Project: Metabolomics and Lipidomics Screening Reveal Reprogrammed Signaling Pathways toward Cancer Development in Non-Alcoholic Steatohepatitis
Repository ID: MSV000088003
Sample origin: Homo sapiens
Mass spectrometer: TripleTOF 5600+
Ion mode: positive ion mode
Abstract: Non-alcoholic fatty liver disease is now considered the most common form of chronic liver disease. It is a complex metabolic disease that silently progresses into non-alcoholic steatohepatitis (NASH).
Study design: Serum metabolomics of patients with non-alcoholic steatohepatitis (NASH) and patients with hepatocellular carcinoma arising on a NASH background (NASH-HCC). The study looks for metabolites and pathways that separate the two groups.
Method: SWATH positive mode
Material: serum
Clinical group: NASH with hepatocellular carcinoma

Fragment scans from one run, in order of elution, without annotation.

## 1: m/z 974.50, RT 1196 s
519.2921|40.0
523.2788|42.1
525.2736|66.4
559.2849|51.4
563.2117|57.1
952.6790|52.1
953.5128|62.0
957.5851|84.6
958.1223|44.5
959.1342|44.5
959.5522|39.6
963.4978|39.7
965.5612|39.7
966.6976|75.0
967.7002|75.0
968.0884|100.0
968.6187|62.3
971.5989|52.4

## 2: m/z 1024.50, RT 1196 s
543.2901|51.2
547.2305|87.6
562.3352|61.3
563.2214|100.0
1000.5789|41.9
1002.1265|39.6
1002.8527|41.8
1003.5759|46.7
1005.6150|55.8
1008.6726|51.5
1009.6277|72.6
1010.5327|68.1
1011.7210|58.5
1014.1054|42.5
1015.6285|46.9
1016.5753|49.3
1018.6775|61.0
1019.6462|70.7

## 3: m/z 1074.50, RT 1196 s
525.2699|52.7
563.2121|70.0
696.3821|45.8
1051.6456|46.0
1053.9563|49.4
1054.4790|70.5
1055.6346|91.7
1056.6235|81.7
1056.7595|53.4
1057.6268|53.2
1060.6620|56.6
1065.7260|49.6
1066.6147|67.8
1067.1233|64.2
1068.6865|100.0
1070.5371|49.7
1070.7220|64.0
1072.6375|56.9

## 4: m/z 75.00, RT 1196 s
53.0030|6.4
53.0390|6.6
56.0498|3.8
59.0494|100.0
60.0514|4.9
60.0824|3.7
61.0305|10.5
69.0453|11.7
70.0650|6.6

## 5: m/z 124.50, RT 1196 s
58.0653|67.6
59.0491|68.6
59.0724|16.3
65.0385|47.8
72.0814|14.1
73.0638|37.4
77.0375|22.2
79.0526|10.5
80.0503|11.5
91.0549|23.2
93.0345|14.8
108.0813|17.5
109.0104|11.4
116.0714|10.8
118.0873|100.0
119.0883|12.6
121.0279|27.8
121.0836|13.0

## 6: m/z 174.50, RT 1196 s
79.0548|10.0
81.0682|9.8
91.0530|12.8
102.0908|13.2
105.0698|11.8
115.0511|14.3
133.0678|13.0
135.0428|19.7
135.1044|21.2
145.0674|9.5
149.0217|48.2
157.0784|9.5
158.0965|12.4
158.1535|100.0
162.1125|18.9
163.1199|19.8
170.0937|12.2
171.1456|12.7

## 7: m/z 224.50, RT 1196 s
121.0281|13.1
129.0671|14.8
131.0819|12.9
133.1020|14.4
135.1170|13.8
147.1091|12.8
149.0215|100.0
150.0246|16.0
159.0647|25.9
163.1428|15.1
173.0830|16.3
177.0519|15.4
177.1256|11.9
205.1583|66.1
206.1594|18.8
217.1073|15.8
217.1564|11.8
220.1797|21.6

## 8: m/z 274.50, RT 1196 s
121.0288|3.3
149.0231|100.0
150.0254|10.9
205.0872|6.3
256.2984|5.5

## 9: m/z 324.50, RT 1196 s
71.0855|15.4
95.0843|20.7
112.8959|17.8
147.0805|36.8
147.1157|13.8
211.2079|32.3
281.2506|55.6
285.2449|100.0
286.2495|18.2
299.2581|21.1
300.3548|36.1
301.1441|30.4
303.2528|32.3
304.3003|39.5
305.3071|15.4
317.1169|47.3
319.2622|15.7
321.2394|27.1

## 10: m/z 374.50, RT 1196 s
133.0962|18.5
149.0219|49.1
227.1270|28.2
313.2513|16.7
319.2615|30.2
321.2557|15.8
331.2613|75.5
332.2721|20.1
333.2759|36.7
343.2569|18.0
349.2762|36.8
350.2975|28.7
358.3647|21.6
363.2995|19.7
367.2784|17.1
368.3119|18.3
371.2922|100.0
372.2964|32.2

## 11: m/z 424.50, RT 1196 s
271.1540|18.8
371.2928|100.0
372.2965|27.4
387.3250|19.8
389.3138|53.3
390.3259|16.3
391.3067|21.6
397.2924|23.0
403.3332|29.5
405.2409|17.6
405.3391|16.8
406.2692|48.9
407.2924|32.6
411.3176|16.3
413.2710|16.1
413.3408|27.4
414.3237|24.8
419.3148|21.4

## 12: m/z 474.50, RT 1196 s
341.0166|30.2
391.3367|34.5
411.3228|36.9
413.3387|39.1
427.3220|34.0
429.3360|54.2
431.3472|49.6
441.3192|27.7
445.3308|76.7
447.3420|48.4
449.3634|30.5
459.3185|29.0
461.3289|30.5
463.3418|100.0
464.3438|33.8
465.3527|48.5
466.3336|33.5
467.3507|29.8

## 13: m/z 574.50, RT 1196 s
184.0717|29.7
279.2297|22.5
519.4033|37.6
550.3864|100.0
550.6205|53.8
551.3867|82.6
551.6273|24.9
552.3823|26.3
557.3791|17.9
559.3870|28.0
559.4662|28.2
561.4802|24.0
562.3230|49.2
563.3259|30.4
567.3274|61.3
568.3240|20.4
571.3420|27.6
572.3477|22.0

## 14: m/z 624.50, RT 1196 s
307.2614|28.0
355.0677|60.0
601.3972|28.0
603.4232|31.8
609.4441|32.3
610.1809|100.0
611.1812|58.7
611.3503|62.5
612.1804|53.8
613.3304|35.4
615.4274|78.6
617.4509|72.9
618.4587|29.2
619.3795|30.5
619.4883|76.1
620.4853|31.9
621.4278|30.9
622.4056|34.3

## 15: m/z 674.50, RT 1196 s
157.1219|10.3
184.0718|16.6
639.4656|17.0
653.4136|11.9
654.4314|9.6
655.3767|26.6
656.4902|100.0
657.3945|9.8
657.4952|46.6
658.4890|15.8
659.4125|16.6
661.4363|24.7
662.4279|16.1
663.4271|19.1
664.4340|17.0
665.4196|26.3
666.4590|39.7
667.4640|11.5

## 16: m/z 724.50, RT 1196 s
184.0736|89.0
701.4183|8.2
701.5562|12.0
702.5292|13.2
703.5779|100.0
704.5750|52.0
705.5864|19.4
706.4415|7.4
708.4996|8.9
709.4514|33.1
710.4460|11.7
711.4651|9.0
713.4562|7.8
715.4706|10.4
718.5803|8.2
720.4536|12.0
722.5147|11.1
724.5017|9.2

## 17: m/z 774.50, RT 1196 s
184.0748|85.8
307.2656|21.1
752.5287|21.8
753.4723|100.0
754.4883|45.0
755.4731|18.9
756.5588|61.8
758.2378|35.0
758.5670|29.2
759.2316|23.8
759.4990|45.8
760.0028|41.9
760.5096|19.0
766.5222|26.4
767.4990|65.4
768.5042|34.8
769.4911|23.0
770.4915|25.0

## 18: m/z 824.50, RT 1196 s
184.0724|43.2
307.2628|40.8
795.5236|30.6
802.5785|33.7
803.4598|31.7
803.5220|100.0
804.0305|59.1
804.5355|48.7
805.5037|33.8
807.5739|57.9
809.4611|25.6
811.5225|97.7
812.5291|54.2
814.5412|65.5
816.6111|24.9
817.5480|31.0
818.4966|92.5
820.5640|44.7

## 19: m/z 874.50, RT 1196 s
307.2586|31.0
577.5152|25.6
853.5780|29.6
855.2047|26.6
855.5374|85.2
857.5375|35.7
858.5354|23.6
861.4929|21.4
861.5844|26.0
862.5234|22.9
865.4519|36.8
865.6327|23.0
867.5356|22.2
868.5765|45.2
869.5557|100.0
870.0660|80.5
870.5677|52.2
871.0651|27.6

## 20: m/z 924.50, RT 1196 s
562.3273|43.5
627.5251|48.3
887.5595|41.2
901.5112|41.4
901.5850|34.6
905.5302|41.4
906.6681|72.0
908.6473|59.6
909.6552|38.9
910.4888|35.9
911.6340|37.4
912.4888|40.3
913.0219|40.3
913.6118|100.0
914.0698|42.9
914.5565|45.9
915.5902|34.8
922.6654|75.3

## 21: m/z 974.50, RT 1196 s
525.2694|94.4
547.2249|66.6
951.5840|84.9
952.6027|100.0
952.6723|87.8
953.7026|84.5
954.5098|66.6
956.5170|69.7
957.5339|72.8
957.6411|66.6
958.1311|63.8
966.5511|85.2
966.6856|85.0
968.5950|73.1
969.5140|70.1
969.6327|73.2
970.6113|63.9
971.6239|76.6

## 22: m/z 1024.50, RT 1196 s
547.2102|52.6
563.1990|90.7
589.3295|45.9
1001.0743|85.0
1001.5377|95.7
1001.6743|52.0
1002.6254|65.8
1003.5910|87.2
1004.6849|68.5
1007.5612|65.5
1014.5540|85.3
1016.4871|49.4
1017.6279|49.7
1018.7107|54.9
1019.5862|71.8
1020.6741|49.9
1021.6184|100.0
1022.4643|55.0

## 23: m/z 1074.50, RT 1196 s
563.2082|42.2
1051.6090|57.1
1052.4302|46.8
1054.7451|52.3
1055.6882|89.2
1061.6340|49.9
1063.5970|52.2
1065.6133|97.5
1066.7043|63.1
1067.0956|52.3
1067.6212|79.0
1067.9154|47.2
1068.2076|41.9
1068.5590|50.0
1068.6719|41.9
1071.6276|100.0
1072.1299|39.6
1072.6643|36.7

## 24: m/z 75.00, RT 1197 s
51.0219|4.9
53.0013|16.8
53.0386|5.6
57.0364|3.5
59.0492|100.0
60.0523|11.6
61.0302|12.3
65.0383|6.2
69.0452|26.1
70.0674|4.5
72.0826|3.9

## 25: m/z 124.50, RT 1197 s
58.0649|67.2
59.0503|45.9
59.0738|15.9
65.0379|31.8
67.0539|10.8
72.0807|23.6
73.0659|28.2
74.0695|9.4
77.0370|21.4
91.0535|10.8
105.0718|8.7
108.0805|12.1
109.0107|9.8
118.0872|100.0
119.0887|9.9
120.0832|9.4
121.0275|25.7
122.0902|21.5

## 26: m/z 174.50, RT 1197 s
73.0654|11.0
91.0550|10.7
93.0700|10.8
102.0925|16.6
112.8951|10.1
131.0869|10.2
134.1051|10.6
135.0444|22.9
149.0238|49.1
149.1205|10.1
158.0953|16.8
158.1548|100.0
159.1579|18.3
162.1177|13.8
163.0395|21.0
163.1190|22.2
165.0814|10.0
170.0968|12.4

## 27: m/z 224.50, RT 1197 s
81.0680|11.3
91.0531|13.6
93.0687|12.5
95.0845|10.8
119.0852|17.7
129.0686|14.6
133.1017|10.9
145.0993|14.6
149.0226|100.0
157.1026|10.6
159.0655|14.6
173.0811|16.8
177.0542|19.0
205.1568|57.7
206.1640|19.9
207.1657|13.9
214.0883|11.7
220.1826|26.9

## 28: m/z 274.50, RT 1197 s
57.0689|4.2
74.0955|3.0
121.0286|3.9
149.0230|100.0
150.0263|18.2
205.0854|7.9
256.3004|3.6

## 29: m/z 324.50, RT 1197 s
57.0686|15.4
71.0830|14.5
95.0840|15.5
112.8939|12.9
147.0779|21.3
197.9254|16.1
211.2035|38.3
212.2156|13.0
281.2465|36.5
285.2406|100.0
286.2450|23.9
300.3491|16.7
301.1388|23.9
303.2479|34.4
304.3003|20.8
313.2488|14.5
317.1151|31.4
321.2404|21.3

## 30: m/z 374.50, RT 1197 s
149.0232|53.1
227.1267|25.0
307.2645|17.2
313.2556|16.8
319.2630|20.0
331.2637|93.8
332.2679|24.9
333.2773|20.5
343.2589|18.6
349.2748|46.8
350.2922|26.9
351.2863|24.0
355.0685|23.6
355.2610|16.5
368.3133|19.6
371.2944|100.0
372.2565|16.3
372.2972|33.2

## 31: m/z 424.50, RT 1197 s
133.0912|20.5
271.1536|17.4
371.2947|100.0
372.2945|42.9
373.2901|22.2
387.3266|24.0
389.3236|51.3
390.3289|15.8
397.3027|22.5
401.3221|16.7
403.3346|20.7
405.2400|21.8
405.3337|17.4
406.2691|49.4
407.2981|35.4
413.3414|23.7
414.3370|13.8
419.3157|21.6

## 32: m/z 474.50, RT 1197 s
341.0191|30.9
391.3471|31.8
411.3251|35.1
413.3398|37.9
427.3197|54.3
429.3319|59.3
431.3484|65.4
441.3259|42.8
445.3344|82.3
447.3474|74.7
449.3669|38.8
459.3264|34.6
461.3231|41.0
463.3427|100.0
464.3483|31.8
465.3547|63.8
466.3336|52.4
467.3624|35.8

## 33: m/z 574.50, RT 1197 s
184.0741|33.3
550.3851|100.0
550.6306|52.2
551.3889|80.5
551.6302|23.6
552.3823|32.4
557.3744|29.7
559.4016|35.7
559.4720|37.9
561.3068|25.1
562.3257|47.7
563.2079|25.6
563.3376|44.2
565.3596|23.9
567.3401|81.5
568.3323|24.8
571.3410|38.8
572.3610|28.5

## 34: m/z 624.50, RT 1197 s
184.0718|27.9
307.2622|26.5
355.0717|65.7
601.4120|31.3
603.4129|27.1
605.3498|25.5
607.3646|25.8
610.1833|83.1
611.1818|60.6
611.3538|82.6
612.1786|32.4
614.4344|22.6
615.4278|86.0
617.4433|85.0
618.4575|34.7
619.4771|100.0
620.4881|21.3
621.4352|28.1

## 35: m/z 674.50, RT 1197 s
184.0730|22.5
639.4739|14.2
651.4578|14.6
653.4294|22.6
654.4481|15.3
655.3802|30.0
656.4958|100.0
657.5010|64.0
658.5084|21.9
659.4165|14.4
661.4421|23.0
662.4423|16.9
663.4328|21.4
665.4308|47.8
666.4682|41.1
667.4620|15.5
671.4644|12.3
672.4745|10.9

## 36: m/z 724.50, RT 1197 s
184.0739|76.2
307.2658|7.1
702.5366|9.8
703.5775|100.0
704.4379|9.2
704.5801|55.1
705.5766|11.4
708.4965|8.6
709.4434|41.9
710.4556|18.0
711.4649|10.8
716.5164|9.8
717.3824|7.0
717.5923|8.0
719.4219|7.6
719.5453|10.1
722.5091|11.4
724.5013|7.0

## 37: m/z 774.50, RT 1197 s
184.0712|100.0
307.2599|45.3
753.4782|89.3
754.4669|60.1
755.4632|26.8
756.5544|68.5
757.5557|28.5
758.2293|51.6
758.5520|39.6
759.2225|45.5
759.4952|41.7
759.9987|28.0
760.2230|34.0
760.4932|40.1
766.5181|26.4
767.5007|59.0
768.5092|66.2
772.9952|25.9

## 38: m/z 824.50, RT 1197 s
184.0719|35.8
307.2604|32.8
802.4852|28.8
802.5731|33.6
803.5239|100.0
804.0239|47.0
804.5349|78.0
806.5582|70.2
807.5582|43.0
809.4792|33.7
810.4954|30.7
811.5116|67.6
812.5167|39.1
813.9952|32.7
817.5347|27.3
818.5027|61.2
819.5097|36.8
821.5251|29.1

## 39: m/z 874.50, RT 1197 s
307.2639|23.9
577.5125|24.0
603.5366|26.8
852.5184|24.6
855.5488|47.0
856.5430|24.8
858.0197|35.4
858.5123|40.9
859.5347|31.8
861.5543|33.0
864.6228|24.9
865.5974|38.3
868.4915|30.4
868.6005|30.3
868.9852|34.0
869.5628|100.0
870.0607|46.5
870.5687|42.1

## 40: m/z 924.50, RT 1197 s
525.2545|42.1
906.2599|55.0
906.6781|100.0
907.6729|79.1
908.6688|72.4
909.5814|43.3
910.2514|41.9
912.5226|57.8
912.6473|47.3
913.0164|69.8
913.6071|84.4
914.1014|48.9
914.5840|47.5
919.6477|39.4
920.5758|38.2
921.5109|36.9
922.0193|50.4
922.6639|59.8

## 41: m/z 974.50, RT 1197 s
548.2724|37.6
898.2237|33.3
914.1773|54.7
952.6646|100.0
954.5704|49.8
956.5624|42.3
957.0199|34.6
957.5289|47.9
957.6333|84.7
958.0728|30.9
958.1391|34.5
958.6725|44.2
959.5623|38.4
966.4468|46.1
966.5972|57.9
966.6998|86.9
967.4537|46.5
972.7282|34.8

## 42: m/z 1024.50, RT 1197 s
543.2855|57.1
562.3265|48.7
563.2159|90.3
595.3097|49.9
1000.5228|44.8
1001.6254|100.0
1007.5937|62.9
1009.6719|60.4
1010.4619|62.8
1010.7402|50.3
1012.0729|50.4
1012.6421|80.2
1013.4842|48.0
1013.5887|78.4
1016.6123|57.8
1017.6135|67.9
1020.6414|70.7
1022.6519|78.4

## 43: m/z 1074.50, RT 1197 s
562.3163|62.1
563.2391|50.6
588.3294|51.4
1052.7019|66.1
1053.6528|50.2
1054.7119|50.0
1055.7828|100.0
1056.6044|62.5
1057.5850|50.0
1059.3789|93.9
1061.6323|47.4
1063.5718|97.5
1064.7268|56.5
1065.6154|60.2
1066.7599|50.2
1067.5195|69.1
1069.6620|47.4
1072.7764|50.4

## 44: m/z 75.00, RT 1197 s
51.0205|4.7
53.0026|10.0
53.0381|5.7
58.0277|5.1
58.8711|3.3
59.0506|100.0
60.0469|7.4
61.0351|10.4
65.0381|3.4
69.0444|11.0
72.0456|5.6
73.0679|3.2

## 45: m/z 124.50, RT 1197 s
57.0730|8.7
58.0646|53.5
59.0485|42.1
59.0715|13.1
65.0375|37.7
67.0518|8.3
69.0346|9.0
72.0793|10.6
73.0635|24.6
77.0389|13.1
89.0616|8.8
91.0536|14.3
108.0792|7.8
114.0906|9.6
118.0856|100.0
119.0896|8.4
121.0290|27.4
122.0965|7.0

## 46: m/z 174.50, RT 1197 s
57.0690|11.5
73.0644|10.7
102.0915|14.2
115.0523|11.8
121.0290|12.1
133.0659|11.9
135.0437|25.5
135.1050|12.0
149.0242|55.3
152.0574|9.8
158.0992|21.0
158.1546|100.0
159.1013|10.5
162.1113|17.2
163.0406|14.4
170.0966|15.5
171.1008|11.1
172.1009|13.2

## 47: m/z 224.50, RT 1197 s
93.0682|12.7
121.0246|13.7
129.0670|13.3
140.9985|16.5
145.0967|14.1
149.0215|94.6
158.0271|13.5
159.0611|29.3
173.0777|14.7
175.1452|12.9
177.1262|15.6
190.1690|11.7
205.1575|100.0
206.1569|18.7
207.1720|23.2
217.1039|17.3
220.1809|28.6
221.1871|12.3

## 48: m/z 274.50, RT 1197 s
57.0694|4.0
74.0951|3.2
121.0272|3.9
149.0231|100.0
150.0265|17.6
205.0862|8.6
256.3000|5.4
270.2787|3.0

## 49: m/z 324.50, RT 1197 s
57.0691|27.6
133.0986|18.4
147.0805|47.4
151.1048|17.7
197.9285|31.4
211.2070|36.4
281.2491|60.4
285.2418|100.0
286.2436|25.5
297.2405|17.7
299.2581|25.5
300.3538|37.7
301.1436|34.5
303.2586|33.1
304.2995|53.7
312.3257|23.9
317.1178|60.7
321.2404|35.7

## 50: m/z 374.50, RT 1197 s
129.0560|15.6
149.0232|52.6
163.0762|16.2
199.9231|15.3
227.1286|21.1
313.2535|14.6
331.2636|81.2
332.2697|23.4
333.2750|28.9
341.0925|16.3
341.2502|14.5
349.2707|53.8
350.2952|27.7
353.2658|15.7
365.2773|17.6
368.3169|18.2
371.2954|100.0
372.2982|43.1

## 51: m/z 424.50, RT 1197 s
271.1543|19.0
371.2965|100.0
372.2951|31.9
373.2727|16.6
387.3210|27.1
389.3293|54.6
390.3427|19.3
391.2846|17.6
397.3014|21.3
401.3331|29.5
402.3258|23.2
403.3198|17.8
405.2362|35.2
406.2667|45.8
407.3170|28.0
411.3138|17.6
413.3379|30.8
414.3330|28.5

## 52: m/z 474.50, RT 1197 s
409.3089|35.4
411.3246|35.8
413.3364|44.7
427.3179|40.7
429.3308|62.5
431.3518|48.8
441.3172|40.4
445.1158|34.2
445.3288|80.5
447.3439|66.1
449.3603|54.2
458.3438|32.2
459.3076|39.7
463.3401|100.0
464.3461|41.7
465.3542|62.9
466.3278|66.7
467.3483|49.6

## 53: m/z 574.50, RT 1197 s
184.0724|32.7
279.2317|23.7
473.3228|43.0
550.3856|100.0
550.6287|72.4
551.3879|83.3
551.6309|35.1
555.3577|35.4
559.4713|52.4
561.3446|39.2
561.4896|39.2
562.3242|55.5
563.2111|29.0
563.3312|36.6
567.3429|92.6
568.3419|34.1
571.3332|46.1
572.3541|29.5

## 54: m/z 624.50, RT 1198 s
133.0854|25.1
307.2651|24.8
355.0722|54.2
601.3884|24.1
603.3979|34.3
605.3736|34.4
609.4451|25.5
610.1874|98.5
611.1892|52.2
611.3586|55.2
612.1879|51.3
615.4421|71.1
616.4310|23.5
617.4506|78.7
618.4499|21.0
619.4853|100.0
620.4875|21.2
621.4216|42.4

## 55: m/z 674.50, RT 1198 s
184.0729|24.3
429.0874|12.6
651.4481|19.7
653.4299|25.7
654.4353|15.1
655.3828|29.8
656.4897|100.0
657.4167|14.4
657.4963|34.2
658.4938|19.8
659.4080|19.4
661.4029|31.0
662.4209|13.2
663.4279|24.6
665.4218|55.8
666.4607|52.7
667.4468|36.4
668.4570|13.1

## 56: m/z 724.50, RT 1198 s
133.0848|7.2
184.0727|92.4
185.0776|7.4
682.4561|8.1
700.4270|7.9
701.4015|8.3
701.5569|9.7
702.5338|15.5
703.4089|9.1
703.5772|100.0
704.4225|8.7
704.5718|53.6
705.5802|19.1
709.4449|50.3
710.4575|16.1
711.4413|13.8
717.5651|7.0
722.5037|12.5

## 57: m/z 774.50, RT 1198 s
184.0715|100.0
307.2600|23.7
753.4771|99.2
754.4896|47.0
755.4584|24.1
756.5526|91.7
757.5579|32.8
758.2219|31.2
759.2224|25.4
759.5009|49.1
760.0007|34.5
760.5143|30.8
766.4769|26.0
766.5363|27.1
767.4940|49.2
768.5103|60.0
769.5106|34.6
769.9666|28.2

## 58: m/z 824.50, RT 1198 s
184.0755|35.1
307.2646|57.4
801.5004|30.5
803.5312|99.0
804.0270|62.4
804.5436|62.5
805.5287|25.0
806.5562|92.3
807.5619|50.7
808.5879|33.2
811.5246|100.0
812.5279|28.5
814.5721|30.0
817.5119|26.6
818.5234|74.3
819.5074|38.5
820.5969|24.5
821.5374|25.9

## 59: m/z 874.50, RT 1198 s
855.5330|64.3
856.5294|39.1
857.5376|23.4
858.5210|33.4
860.1069|23.2
860.5713|26.7
861.5642|21.7
863.5756|30.1
865.4529|27.5
866.4861|22.5
868.5052|31.8
868.6187|35.1
869.5627|100.0
870.0707|48.7
870.4915|22.7
870.5701|52.8
871.5369|52.0
872.5233|21.8

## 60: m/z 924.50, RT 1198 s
525.2780|49.4
901.5996|52.5
902.5441|47.1
906.6735|100.0
907.6813|62.2
908.6572|94.7
909.6738|39.3
910.5710|58.0
912.5019|39.2
912.6121|50.1
913.0041|38.1
913.5782|54.3
914.0958|48.9
914.5981|73.3
915.0687|48.5
922.0267|59.9
922.7040|39.6
922.9998|40.7

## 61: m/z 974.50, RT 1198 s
501.2784|58.6
525.2662|54.8
541.2733|48.5
547.2235|54.1
952.6488|47.7
957.0474|47.6
957.5425|50.2
957.6280|78.9
958.1014|54.7
958.5793|100.0
960.5919|50.3
961.5359|71.4
963.4979|45.3
965.4022|57.2
967.7185|62.7
968.1100|62.2
968.5890|86.7
972.1449|48.1

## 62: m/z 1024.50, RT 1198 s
547.2260|83.7
563.2147|85.0
1001.5956|79.1
1001.6811|68.9
1002.6213|100.0
1003.4396|57.7
1003.6603|52.4
1008.9681|58.1
1009.5048|74.1
1010.6928|90.0
1011.6315|73.7
1012.5999|52.8
1013.5192|84.7
1013.6823|58.0
1016.7134|68.7
1020.6899|50.6
1021.6152|48.0
1022.5555|50.4

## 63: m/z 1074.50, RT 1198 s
1051.4409|55.2
1053.0234|71.1
1053.5824|82.8
1054.6819|43.8
1055.7086|57.9
1058.3036|54.9
1059.5995|44.5
1059.6793|63.7
1061.8138|49.5
1062.6542|49.5
1064.2476|77.1
1064.6438|77.1
1065.8790|55.1
1066.9619|58.2
1069.0073|44.1
1069.6179|58.4
1071.5823|100.0
1072.6320|60.8

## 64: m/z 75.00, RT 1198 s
53.0012|9.2
53.0372|6.3
55.0536|3.7
56.0471|3.5
57.0312|3.6
59.0484|100.0
60.0502|5.5
60.0793|5.2
61.0265|5.7
69.0449|15.6
70.0641|6.4
72.0423|7.6
72.0796|9.1

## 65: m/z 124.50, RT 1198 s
58.0651|65.5
59.0480|60.6
59.0721|18.6
60.0481|14.5
65.0377|48.9
72.0798|20.0
73.0627|43.5
77.0392|21.5
79.0515|16.2
91.0549|19.4
93.0619|14.0
107.0752|15.7
118.0842|100.0
119.0868|12.5
120.0836|13.3
121.0269|59.6
121.0823|15.9
122.0966|13.9

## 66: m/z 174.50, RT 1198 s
73.0639|11.3
91.0538|10.2
93.0648|13.0
107.0745|10.5
135.0448|24.9
135.1051|10.9
146.0968|13.8
149.0229|33.4
152.1473|10.7
158.0979|10.7
158.1541|100.0
159.1569|10.3
162.1130|13.9
163.0371|9.8
163.1258|11.0
167.0766|10.2
171.1440|10.0
172.0993|12.6

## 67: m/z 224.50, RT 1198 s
91.0523|11.1
95.0852|11.8
119.0854|10.8
140.9998|12.5
145.1006|10.6
149.0226|100.0
159.0637|23.3
160.0726|12.3
173.0865|11.3
177.1274|10.6
181.0876|10.9
203.1450|16.0
204.1448|15.4
205.1570|86.6
207.1705|11.4
217.1058|16.9
219.1729|13.4
220.1821|26.3

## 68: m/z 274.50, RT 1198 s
57.0705|3.6
74.0959|3.2
121.0288|3.1
149.0236|100.0
150.0281|21.9
205.0865|7.1
256.2999|4.2

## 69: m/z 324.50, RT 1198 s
57.0698|15.9
71.0860|20.1
81.0707|15.8
95.0861|19.0
147.0794|20.8
197.9271|54.5
211.2045|42.9
281.2463|23.9
285.2408|100.0
286.2440|21.3
300.3512|17.8
301.1425|25.7
303.2528|33.3
304.3035|24.5
307.2610|18.2
313.2492|17.0
317.1147|26.4
321.2401|19.2

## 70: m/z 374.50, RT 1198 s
149.0238|43.7
163.0764|12.6
199.9256|31.3
227.1272|13.2
313.2563|14.8
325.2697|12.4
331.2629|100.0
332.2664|26.0
333.2772|17.0
349.2774|64.3
350.2796|26.6
351.9314|17.9
355.2677|21.1
357.2703|12.3
367.2815|12.7
368.3137|19.3
371.2946|88.6
372.2980|34.0

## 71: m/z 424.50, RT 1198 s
271.1538|19.3
371.2939|100.0
372.2972|31.2
373.2804|23.5
387.3235|29.4
389.3259|64.1
391.2966|19.9
397.2986|27.4
403.3336|31.3
405.2453|36.1
405.3351|19.7
406.2705|47.8
407.3058|37.4
409.3015|19.3
413.3402|31.7
415.3184|18.1
419.3336|22.1
421.3341|19.3

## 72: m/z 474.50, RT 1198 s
341.0175|27.6
411.3227|30.6
413.3375|37.7
427.3194|43.4
429.3342|57.5
431.3472|54.2
441.3151|33.1
445.1176|31.4
445.3303|77.8
446.3301|31.6
447.3450|57.2
449.3573|52.7
461.3246|34.8
463.3392|100.0
464.3466|33.2
465.3550|59.4
466.3307|79.3
467.3431|50.8

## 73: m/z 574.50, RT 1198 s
184.0739|29.1
473.3250|27.7
550.3843|100.0
550.6283|53.7
551.3887|99.3
551.6287|33.0
552.3832|39.3
555.3644|32.9
557.3572|24.9
559.3702|33.5
559.4710|39.8
561.4917|34.5
562.3250|46.7
563.3252|33.3
567.3361|75.3
568.3436|28.8
571.3310|46.3
572.3613|30.7

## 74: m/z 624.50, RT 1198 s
221.0844|21.6
307.2657|32.9
355.0713|70.5
459.2849|28.8
603.4211|22.2
605.3550|32.3
609.4567|26.0
610.1810|100.0
611.1849|72.4
611.3486|78.8
612.1829|61.5
613.4042|31.7
615.4370|81.6
616.4330|49.3
617.4515|88.6
619.4800|76.5
620.4944|45.3
621.4278|52.2
